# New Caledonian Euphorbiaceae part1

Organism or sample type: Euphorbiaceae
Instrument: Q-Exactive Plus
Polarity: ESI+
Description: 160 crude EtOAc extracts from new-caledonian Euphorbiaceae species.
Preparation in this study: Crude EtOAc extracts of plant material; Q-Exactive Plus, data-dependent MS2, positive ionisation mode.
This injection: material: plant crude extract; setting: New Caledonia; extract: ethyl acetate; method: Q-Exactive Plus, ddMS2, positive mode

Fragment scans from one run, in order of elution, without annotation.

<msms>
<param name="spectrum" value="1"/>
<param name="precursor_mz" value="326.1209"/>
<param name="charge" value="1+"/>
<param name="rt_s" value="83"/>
<mz>89.0601 326.1199 133.0862 202.8975</mz>
<intensity>100 43 19 6</intensity>
</msms>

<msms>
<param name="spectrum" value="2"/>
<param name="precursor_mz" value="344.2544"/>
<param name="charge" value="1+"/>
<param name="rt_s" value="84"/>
<mz>114.0915 227.1752 131.1179 326.2436 244.2017 327.2258 228.1592 89.0601 96.0812 115.0947 214.1432 228.1791 133.0859 69.0704</mz>
<intensity>100 34 18 16 13 12 11 8 5 4 4 3 3 2</intensity>
</msms>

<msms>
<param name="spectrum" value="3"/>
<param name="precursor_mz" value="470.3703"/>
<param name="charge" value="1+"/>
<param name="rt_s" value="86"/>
<mz>114.0915 227.1751 209.1647 357.2856 244.2017 470.3685 340.2581 322.2488 96.0811 453.3445 131.1179 358.2890 226.1912 228.1791 452.3596 339.2756 228.1589 245.2049 341.2642 323.2531 454.3458 115.0950</mz>
<intensity>100 78 39 37 37 33 31 22 21 20 19 18 18 15 13 13 11 9 9 9 8 8</intensity>
</msms>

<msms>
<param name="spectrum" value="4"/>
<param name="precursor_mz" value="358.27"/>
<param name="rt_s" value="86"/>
<mz>114.0915 227.1751 228.1592 245.1860 358.2686 96.0812 131.1177 341.2422 209.1651 132.1020 340.2594 69.0704 210.1123</mz>
<intensity>100 41 38 16 10 8 8 7 6 6 5 3 3</intensity>
</msms>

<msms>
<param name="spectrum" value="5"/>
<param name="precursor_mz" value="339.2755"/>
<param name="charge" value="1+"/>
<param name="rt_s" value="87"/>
<mz>339.2752 114.0915 227.1750 96.0811 209.1646 226.1909 64.9214 113.1075 131.1179 69.0703 322.2491 227.1952 64.9178</mz>
<intensity>100 30 12 12 7 4 3 2 2 1 1 1 1</intensity>
</msms>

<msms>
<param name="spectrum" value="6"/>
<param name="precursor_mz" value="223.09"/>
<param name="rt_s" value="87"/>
<mz>62.0191 71.9299 90.9481 55.9350 155.9746 118.9251 178.9454 151.9586 105.9174 61.0113 72.9378 134.9565 177.9557 196.9558 150.9509 136.9355 152.9672 87.9069 89.9402</mz>
<intensity>100 16 12 9 9 8 8 7 7 7 7 6 6 5 5 5 4 3 3</intensity>
</msms>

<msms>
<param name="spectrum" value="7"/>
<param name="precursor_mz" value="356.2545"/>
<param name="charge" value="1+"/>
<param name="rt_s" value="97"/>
<mz>114.0915 208.1331 227.1752 85.0653 131.1179 113.0600 96.0812 190.1224 244.2015 115.0949 207.1491 226.1913 113.1075 64.0838 64.0800</mz>
<intensity>100 21 14 12 11 9 7 6 6 4 3 3 2 2 2</intensity>
</msms>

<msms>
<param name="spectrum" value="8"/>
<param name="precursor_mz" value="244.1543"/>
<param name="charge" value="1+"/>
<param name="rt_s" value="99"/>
<mz>114.0915 85.0652 113.0599 132.1019 115.0948 114.0632 86.0685 166.9951</mz>
<intensity>100 72 49 17 5 2 2 2</intensity>
</msms>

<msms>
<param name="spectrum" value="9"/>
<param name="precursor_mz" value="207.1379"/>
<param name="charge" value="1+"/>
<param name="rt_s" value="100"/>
<mz>95.0859 123.0805 149.0960 119.0856 207.1379 161.1322 184.9690 107.0858 189.1273 121.1012 147.1163 165.1272 85.0652 67.0549 105.0702 93.0703 123.1170 179.1428 133.1011 109.1016 174.9849 69.0703</mz>
<intensity>100 85 33 28 26 24 22 18 18 17 16 14 13 13 11 8 8 7 6 6 6 5</intensity>
</msms>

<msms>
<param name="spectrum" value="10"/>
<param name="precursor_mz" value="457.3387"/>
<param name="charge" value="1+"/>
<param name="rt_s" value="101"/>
<mz>114.0915 227.1751 228.1594 439.3290 244.2022 131.1178 340.2577 96.0811 209.1649 357.2849 327.2263 440.3141 226.1915 228.1790 115.0950</mz>
<intensity>100 38 15 14 14 12 10 9 9 8 7 7 6 4 3</intensity>
</msms>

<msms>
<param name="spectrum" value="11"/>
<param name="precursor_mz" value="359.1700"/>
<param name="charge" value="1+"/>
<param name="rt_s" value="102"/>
<mz>179.1066 197.1171 85.0289 135.1168 107.0857 161.0955 133.1010 97.0285 114.0916 198.1199 69.0339 151.1115 180.1101 293.6973</mz>
<intensity>100 88 50 45 29 24 16 15 8 7 6 4 4 3</intensity>
</msms>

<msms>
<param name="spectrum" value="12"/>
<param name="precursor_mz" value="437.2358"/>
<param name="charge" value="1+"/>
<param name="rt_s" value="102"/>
<mz>437.2354 63.9726 149.0233 87.9971 121.0193</mz>
<intensity>100 12 5 1 1</intensity>
</msms>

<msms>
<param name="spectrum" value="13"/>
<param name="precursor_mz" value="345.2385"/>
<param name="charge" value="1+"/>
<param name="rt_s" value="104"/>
<mz>114.0915 228.1593 327.2275 245.1858 132.1019 227.1754 96.0810 229.1628 115.0949 328.2326 214.1438 115.0757 69.0703 55.0548 101.0601</mz>
<intensity>100 58 26 15 15 7 6 5 4 4 3 3 3 2 2</intensity>
</msms>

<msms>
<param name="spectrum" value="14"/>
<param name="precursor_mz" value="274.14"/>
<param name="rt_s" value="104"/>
<mz>202.0862 256.1329 274.1434 151.9589 195.9487 79.0217 133.9483 105.9173 90.9480 61.0113 135.9276 62.0190 203.0889 118.9252 172.0757 257.1361 224.1069 186.9359 117.9173 240.8921 55.9350 213.9596</mz>
<intensity>100 59 36 26 26 23 21 17 16 12 11 11 10 9 9 9 7 7 7 7 7 6</intensity>
</msms>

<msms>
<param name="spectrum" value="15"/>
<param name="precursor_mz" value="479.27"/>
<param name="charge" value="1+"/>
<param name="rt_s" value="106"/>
<mz>222.1486 121.0648 223.1519 163.0751 131.0491</mz>
<intensity>100 16 10 9 9</intensity>
</msms>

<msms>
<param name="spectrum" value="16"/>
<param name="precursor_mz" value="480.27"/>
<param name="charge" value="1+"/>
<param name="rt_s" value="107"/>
<mz>222.1488 121.0649 223.1521 131.0491 163.0753</mz>
<intensity>100 19 18 9 9</intensity>
</msms>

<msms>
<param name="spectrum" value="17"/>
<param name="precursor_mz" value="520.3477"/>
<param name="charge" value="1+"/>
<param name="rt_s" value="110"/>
<mz>520.3470 89.0600 368.4532 419.7981 449.9761 345.7063 121.0676</mz>
<intensity>100 5 1 1 1 1 1</intensity>
</msms>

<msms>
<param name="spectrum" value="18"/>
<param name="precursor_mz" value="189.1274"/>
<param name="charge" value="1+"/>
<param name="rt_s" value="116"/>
<mz>189.1272 171.1166 147.1165 156.0932 145.1011 119.0855 159.1164 174.1037 144.9467 133.1013 147.0802 143.0853 79.0215 131.0858 105.0701 69.0339 172.1202 161.0960 61.0112 165.0069 157.0974 133.0645</mz>
<intensity>100 68 30 24 22 15 13 9 9 8 7 7 6 4 3 3 3 3 2 2 2 2</intensity>
</msms>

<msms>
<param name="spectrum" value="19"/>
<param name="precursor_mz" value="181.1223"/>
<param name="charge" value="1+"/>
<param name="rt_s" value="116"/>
<mz>163.1116 125.0597 181.1221 57.0705 83.0496 84.9601 121.1013 97.0650 145.1009 157.0106 164.1152 107.0859 174.9848 152.9517 95.0498 93.0701 135.1164 61.0112 121.0648 81.0340</mz>
<intensity>100 58 29 17 16 16 12 10 9 9 8 7 7 7 6 6 6 5 4 3</intensity>
</msms>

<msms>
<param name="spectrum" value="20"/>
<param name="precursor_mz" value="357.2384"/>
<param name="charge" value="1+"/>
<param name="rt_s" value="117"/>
<mz>114.0915 228.1590 208.1330 85.0652 113.0599 132.1018 227.1753 96.0811 245.1859 190.1227 115.0950 69.0703 207.1487 112.0758</mz>
<intensity>100 23 23 22 15 9 8 7 6 6 4 3 3 3</intensity>
</msms>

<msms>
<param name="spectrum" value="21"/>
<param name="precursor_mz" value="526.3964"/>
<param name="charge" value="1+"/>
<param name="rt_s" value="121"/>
<mz>114.0914 227.1750 228.1589 341.2418 244.2014 340.2576 209.1644 226.1915 357.2855 339.2745 131.1180 96.0811 115.0947 322.2494 113.1075 169.1334 453.3458</mz>
<intensity>100 21 18 8 8 7 6 5 5 5 4 4 3 3 3 3 2</intensity>
</msms>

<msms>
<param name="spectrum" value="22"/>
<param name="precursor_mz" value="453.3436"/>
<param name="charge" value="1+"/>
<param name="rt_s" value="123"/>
<mz>209.1648 210.1490 453.3435 100.1124 114.0915 226.1913 228.1596 435.3331 326.2804 336.2277 96.0811 227.1754 322.2480 182.1540 113.1074 139.0867 436.3323 128.0705 211.1513 55.0548 227.1953 339.2751</mz>
<intensity>100 76 70 66 30 27 21 21 20 20 14 13 13 11 6 6 3 3 3 3 2 2</intensity>
</msms>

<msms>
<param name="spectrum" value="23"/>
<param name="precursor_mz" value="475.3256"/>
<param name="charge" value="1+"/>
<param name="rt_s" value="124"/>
<mz>475.3251 89.0600 430.6909 194.0263 331.0165 248.0246 363.9019 222.9695 115.0583 114.0918 253.2900</mz>
<intensity>100 2 1 1 1 1 1 1 1 1 1</intensity>
</msms>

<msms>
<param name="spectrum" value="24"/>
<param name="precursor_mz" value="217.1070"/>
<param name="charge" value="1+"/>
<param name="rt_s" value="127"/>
<mz>155.0701 111.0443 173.0807 217.1068 83.0496 101.0600 55.0549 89.0601 129.0546 156.0735 127.0755 87.0444 89.0237 157.0108 85.0652 112.0476 83.0859 174.0842 199.0966 113.0598</mz>
<intensity>100 61 41 22 18 15 10 9 9 7 7 5 4 4 4 3 3 3 3 2</intensity>
</msms>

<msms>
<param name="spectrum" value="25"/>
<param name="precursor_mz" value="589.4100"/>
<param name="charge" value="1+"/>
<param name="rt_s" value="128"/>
<mz>589.4126 63.8658</mz>
<intensity>100 2</intensity>
</msms>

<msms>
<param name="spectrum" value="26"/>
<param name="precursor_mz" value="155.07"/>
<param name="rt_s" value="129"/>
<mz>113.9639 72.9377 131.9742 155.0702 90.9481 83.0496 111.0443 113.0600 127.0756 110.0715</mz>
<intensity>100 53 32 22 18 5 4 3 3 3</intensity>
</msms>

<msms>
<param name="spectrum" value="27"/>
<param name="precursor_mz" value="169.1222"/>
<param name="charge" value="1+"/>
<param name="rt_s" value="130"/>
<mz>127.1118 111.0806 109.1014 169.1219 141.0545 61.0112 128.9511 146.9818 57.0705 128.1151 128.9707 67.0548 151.1118 112.0842 110.1045 109.0649 69.0704 109.0287 81.0703 83.0862 123.0810</mz>
<intensity>100 90 63 12 9 7 7 6 6 6 5 5 5 4 4 3 3 3 2 2 2</intensity>
</msms>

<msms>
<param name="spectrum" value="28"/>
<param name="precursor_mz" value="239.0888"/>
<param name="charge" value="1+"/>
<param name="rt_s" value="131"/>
<mz>239.0887 64.9772 221.1177 89.0600 57.0706 55.9350 234.8938 110.0442</mz>
<intensity>100 18 12 11 3 3 2 2</intensity>
</msms>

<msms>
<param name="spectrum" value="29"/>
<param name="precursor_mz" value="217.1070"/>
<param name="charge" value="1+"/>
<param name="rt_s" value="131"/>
<mz>155.0701 111.0443 173.0807 157.0108 217.1064 83.0497 101.0600 129.0548 55.0548 127.0753 89.0599 156.0735 61.0113 87.0444 89.0237 85.0651 174.9847 112.0478</mz>
<intensity>100 66 43 43 24 17 16 12 9 9 8 6 5 5 4 3 2 2</intensity>
</msms>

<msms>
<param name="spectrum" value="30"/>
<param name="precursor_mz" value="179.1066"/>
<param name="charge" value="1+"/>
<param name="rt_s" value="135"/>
<mz>179.1066 133.1012 107.0858 161.0960 93.0703 105.0702 134.9562 121.0649 150.9511 91.0546 119.0858 134.1042 151.1117 135.1166 95.0495 137.0962 109.1013 123.1168 113.9640 137.0595 174.9852 152.9663</mz>
<intensity>100 54 31 25 12 7 7 6 4 4 4 3 3 3 3 2 2 2 2 2 2 2</intensity>
</msms>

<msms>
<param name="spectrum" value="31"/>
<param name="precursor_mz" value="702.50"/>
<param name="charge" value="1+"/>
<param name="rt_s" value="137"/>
<mz>701.4936 702.4965</mz>
<intensity>100 84</intensity>
</msms>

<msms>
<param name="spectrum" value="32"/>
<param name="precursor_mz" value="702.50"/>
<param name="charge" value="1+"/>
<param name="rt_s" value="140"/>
<mz>702.4965 64.2241</mz>
<intensity>100 2</intensity>
</msms>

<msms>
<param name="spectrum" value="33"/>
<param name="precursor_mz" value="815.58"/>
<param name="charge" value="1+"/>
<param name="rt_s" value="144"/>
<mz>815.5804 64.0249 64.0283</mz>
<intensity>100 4 1</intensity>
</msms>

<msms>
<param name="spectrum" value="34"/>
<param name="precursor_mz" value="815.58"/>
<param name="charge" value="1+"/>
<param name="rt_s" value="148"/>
<mz>815.5802 64.0245 64.0205 784.4796 104.1409 679.4545 68.9263 258.1472 69.9272</mz>
<intensity>100 5 3 1 1 1 1 1 1</intensity>
</msms>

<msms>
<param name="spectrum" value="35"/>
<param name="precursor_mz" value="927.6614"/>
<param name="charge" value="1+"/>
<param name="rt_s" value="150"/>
<mz>927.6611 64.3909</mz>
<intensity>100 1</intensity>
</msms>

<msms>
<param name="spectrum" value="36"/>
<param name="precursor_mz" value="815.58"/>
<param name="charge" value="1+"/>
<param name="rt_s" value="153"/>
<mz>815.5798 519.9979 343.9195</mz>
<intensity>100 1 1</intensity>
</msms>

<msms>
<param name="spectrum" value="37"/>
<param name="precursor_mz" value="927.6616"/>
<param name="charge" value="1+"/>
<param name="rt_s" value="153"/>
<mz>927.6611</mz>
<intensity>100</intensity>
</msms>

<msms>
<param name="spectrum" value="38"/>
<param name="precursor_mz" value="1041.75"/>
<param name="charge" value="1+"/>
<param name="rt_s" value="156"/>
<mz>1041.7483 1040.7460</mz>
<intensity>100 85</intensity>
</msms>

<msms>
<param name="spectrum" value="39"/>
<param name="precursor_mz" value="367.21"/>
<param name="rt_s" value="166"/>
<mz>367.2084 114.0914 251.1251 349.1978 209.1662 287.9564 293.1352 271.8368 147.0466 219.2123 70.9957</mz>
<intensity>100 86 41 6 6 5 5 4 4 4 4</intensity>
</msms>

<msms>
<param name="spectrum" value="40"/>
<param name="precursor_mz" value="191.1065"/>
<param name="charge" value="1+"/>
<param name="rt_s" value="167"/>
<mz>109.0649 145.1009 191.1061 105.0700 173.0957 147.1167 119.0854 133.1011 146.1043 83.0494 105.9630 61.0111 121.1011 163.1116 107.0854 149.0591 150.9505 110.0681 131.0851 81.0701 135.1161 121.0646</mz>
<intensity>100 89 52 23 15 14 12 8 8 8 7 6 6 5 5 5 5 5 4 4 2 2</intensity>
</msms>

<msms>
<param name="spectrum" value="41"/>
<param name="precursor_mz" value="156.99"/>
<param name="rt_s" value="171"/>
<mz>125.0023 106.9920 115.9640 97.0078 74.9380 133.9743 78.9973 126.9554 53.9396 92.9483 110.0712 133.9498 72.9375 144.9657 114.9649 113.9639</mz>
<intensity>100 67 62 30 20 17 12 10 8 7 6 5 4 4 3 3</intensity>
</msms>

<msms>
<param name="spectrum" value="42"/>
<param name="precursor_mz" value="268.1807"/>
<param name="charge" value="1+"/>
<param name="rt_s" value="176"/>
<mz>74.0968 195.0913 268.1803 175.1227 196.0951</mz>
<intensity>100 44 16 13 4</intensity>
</msms>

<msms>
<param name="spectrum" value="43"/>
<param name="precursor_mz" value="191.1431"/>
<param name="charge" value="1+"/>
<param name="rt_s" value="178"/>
<mz>191.1427 109.1012 107.0857 121.1012 173.1322 131.0854 133.1010 71.0496 135.0802 147.1166 149.1324 105.0700 123.0804 85.0651 145.1010 97.0650 121.0647 95.0496 109.0650 67.0548 81.0703 119.0855</mz>
<intensity>100 69 61 53 50 39 34 31 29 25 23 20 19 13 13 12 12 12 11 11 10 10</intensity>
</msms>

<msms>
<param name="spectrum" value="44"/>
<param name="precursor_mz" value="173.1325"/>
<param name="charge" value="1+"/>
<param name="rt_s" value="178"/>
<mz>173.1322 131.0854 145.1010 158.1088 119.0856 149.9401 132.0886 131.9297 105.0701 143.0853 144.0931 90.9034 148.9765 171.1165 117.0702</mz>
<intensity>100 57 18 15 5 4 4 3 3 3 3 2 2 2 1</intensity>
</msms>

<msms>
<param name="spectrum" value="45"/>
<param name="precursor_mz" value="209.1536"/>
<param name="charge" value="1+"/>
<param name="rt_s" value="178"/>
<mz>109.0649 191.1428 151.1115 203.9381 135.0803 209.1532 123.0804 173.1321 109.1013 107.0856 133.1012 149.1322 121.1010 57.0705 185.9275 95.0856 153.0907 71.0496 149.0960 110.0680 131.0853 186.9266</mz>
<intensity>100 36 35 29 28 13 13 12 11 11 10 10 9 8 8 7 7 6 6 5 5 5</intensity>
</msms>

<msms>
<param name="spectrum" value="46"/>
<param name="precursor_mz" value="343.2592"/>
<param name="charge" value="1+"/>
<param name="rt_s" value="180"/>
<mz>114.0915 228.1593 98.0968 132.1017 245.1858 227.1754 115.0948 211.1802</mz>
<intensity>100 20 13 8 6 5 4 3</intensity>
</msms>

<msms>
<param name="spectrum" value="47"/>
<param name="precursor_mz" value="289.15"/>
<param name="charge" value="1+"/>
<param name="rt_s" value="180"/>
<mz>195.0915 196.0950 289.1523 94.0654 92.0495</mz>
<intensity>100 24 22 10 2</intensity>
</msms>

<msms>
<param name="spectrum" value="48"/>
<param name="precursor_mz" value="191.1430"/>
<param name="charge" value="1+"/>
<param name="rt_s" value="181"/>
<mz>191.1428 109.1013 135.0803 173.1323 107.0857 131.0853 121.1012 133.1013 71.0496 95.0858 147.1169 105.0701 149.1323 149.0959 145.1007 109.0646 61.0112 105.9631 121.0648 123.0803 150.9511 81.0702</mz>
<intensity>100 83 73 61 57 41 36 32 21 19 19 18 16 15 15 15 14 14 13 13 12 12</intensity>
</msms>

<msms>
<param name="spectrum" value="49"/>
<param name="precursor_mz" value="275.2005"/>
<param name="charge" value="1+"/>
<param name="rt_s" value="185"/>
<mz>275.2002 133.1010 147.1166 105.0700 119.0854 91.0547 161.1318 107.0858 145.1010 95.0858 81.0702 93.0701 159.1164 79.0546 67.0547 226.8924 69.0703 121.1015 131.0856 109.1015 83.0855 257.1899</mz>
<intensity>100 79 77 62 57 32 31 23 22 20 19 18 18 17 14 8 8 7 7 6 6 6</intensity>
</msms>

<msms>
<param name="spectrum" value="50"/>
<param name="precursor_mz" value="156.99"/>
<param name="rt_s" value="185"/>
<mz>125.0024 115.9641 106.9921 97.0078 74.9380 133.9744 78.9974 126.9553 92.9484 53.9397 133.9500 110.0715 72.9376 113.9636 144.9657 114.9668 151.9600</mz>
<intensity>100 78 61 30 22 18 10 10 9 6 5 5 4 4 4 2 2</intensity>
</msms>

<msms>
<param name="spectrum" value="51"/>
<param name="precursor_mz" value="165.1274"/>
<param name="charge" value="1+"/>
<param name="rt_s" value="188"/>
<mz>165.1272 147.1166 121.1012 81.0703 105.0701 115.9641 119.0856 142.9667 107.0856 93.0702 91.0545 67.0547 95.0858 109.0650 123.1168 79.0546 116.9720 97.0652 123.0805 148.1201 69.0704 137.0962</mz>
<intensity>100 81 38 31 30 27 26 23 19 14 12 11 11 8 7 7 7 7 7 5 5 4</intensity>
</msms>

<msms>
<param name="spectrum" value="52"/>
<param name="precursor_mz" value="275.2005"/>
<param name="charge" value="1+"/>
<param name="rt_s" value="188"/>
<mz>275.1997 147.1167 133.1008 105.0701 119.0855 81.0702 145.1011 95.0856 131.0856 91.0545 93.0701 67.0548 159.1168 83.0859 151.9763 208.8820 161.1327 121.1014 107.0856 226.8919 55.0549 135.0808</mz>
<intensity>100 79 75 67 62 37 33 28 26 26 25 24 13 13 12 12 12 11 11 11 11 10</intensity>
</msms>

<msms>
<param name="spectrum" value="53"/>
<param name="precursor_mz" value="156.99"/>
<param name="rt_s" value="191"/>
<mz>125.0024 115.9641 106.9921 97.0078 74.9380 133.9744 78.9974 126.9551 92.9483 53.9397 110.0714 113.9637 133.9501 72.9376 114.9653 144.9656 151.9605</mz>
<intensity>100 77 68 30 22 19 12 9 7 6 5 5 4 4 3 3 3</intensity>
</msms>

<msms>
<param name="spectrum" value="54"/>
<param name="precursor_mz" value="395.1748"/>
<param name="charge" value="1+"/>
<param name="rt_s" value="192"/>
<mz>98.0966 311.1165 182.1535 312.1190 99.0996 395.1747 96.0810 57.0704 294.0904 114.0915</mz>
<intensity>100 52 18 5 4 3 3 2 2 2</intensity>
</msms>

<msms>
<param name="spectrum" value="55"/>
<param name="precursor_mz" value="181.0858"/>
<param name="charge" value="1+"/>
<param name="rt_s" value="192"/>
<mz>151.0751 153.0907 121.0647 138.0673 166.0621 181.0858 123.0804 152.0783 116.9721 93.0702 154.0938 157.0104 135.0802 174.9841 121.1010 95.0856 91.0544 84.9600 122.0680 61.0111 111.9682 139.9877</mz>
<intensity>100 78 54 27 23 15 9 6 6 6 5 5 4 4 4 4 4 3 3 2 2 2</intensity>
</msms>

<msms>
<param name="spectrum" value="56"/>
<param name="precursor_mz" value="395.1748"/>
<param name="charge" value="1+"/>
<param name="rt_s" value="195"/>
<mz>98.0966 311.1166 182.1537 312.1197 99.0998 395.1738 294.0888 57.0705 96.0810</mz>
<intensity>100 55 17 6 3 3 3 2 2</intensity>
</msms>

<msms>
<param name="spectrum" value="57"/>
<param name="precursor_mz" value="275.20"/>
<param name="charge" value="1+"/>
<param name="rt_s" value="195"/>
<mz>275.1989 133.1011 147.1166 119.0856 105.0700 91.0544 93.0703 95.0857 145.1010 81.0702 107.0857 226.8931 55.0550 117.0695 121.1013 67.0547 159.1170 149.0958 189.1265 208.8826 79.0546 69.0703</mz>
<intensity>100 89 74 70 66 37 37 36 32 32 31 30 26 15 14 12 12 12 11 11 11 10</intensity>
</msms>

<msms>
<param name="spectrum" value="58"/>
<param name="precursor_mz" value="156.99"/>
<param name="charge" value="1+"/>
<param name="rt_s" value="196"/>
<mz>125.0024 115.9641 106.9921 74.9380 97.0078 133.9744 78.9974 126.9553 92.9483 53.9397 110.0714 113.9637 72.9375 133.9501 114.9660 144.9657 142.0775 151.9600 73.9380</mz>
<intensity>100 94 65 28 28 21 11 10 9 7 6 5 5 4 4 3 3 2 2</intensity>
</msms>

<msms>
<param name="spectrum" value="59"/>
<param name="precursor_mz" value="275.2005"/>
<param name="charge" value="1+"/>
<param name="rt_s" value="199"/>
<mz>275.2002 133.1010 105.0700 147.1165 119.0855 81.0703 91.0545 107.0856 93.0701 145.1009 95.0857 67.0547 131.0854 121.1012 79.0545 69.0704 149.0958 161.1321 55.0549 109.1015 159.1168 83.0859</mz>
<intensity>100 95 75 73 69 41 40 36 35 34 33 26 23 22 21 21 21 20 19 16 16 15</intensity>
</msms>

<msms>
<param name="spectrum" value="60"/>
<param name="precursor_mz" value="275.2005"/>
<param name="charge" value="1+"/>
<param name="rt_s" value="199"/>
<mz>133.1011 105.0700 275.2002 147.1166 119.0855 91.0546 81.0703 107.0856 93.0702 95.0858 145.1010 131.0855 67.0547 159.1167 79.0547 55.0549 69.0704 121.1010 161.1325 109.1012 83.0859 149.0961</mz>
<intensity>100 83 80 70 62 46 42 39 34 34 32 26 26 26 25 23 23 23 21 20 20 18</intensity>
</msms>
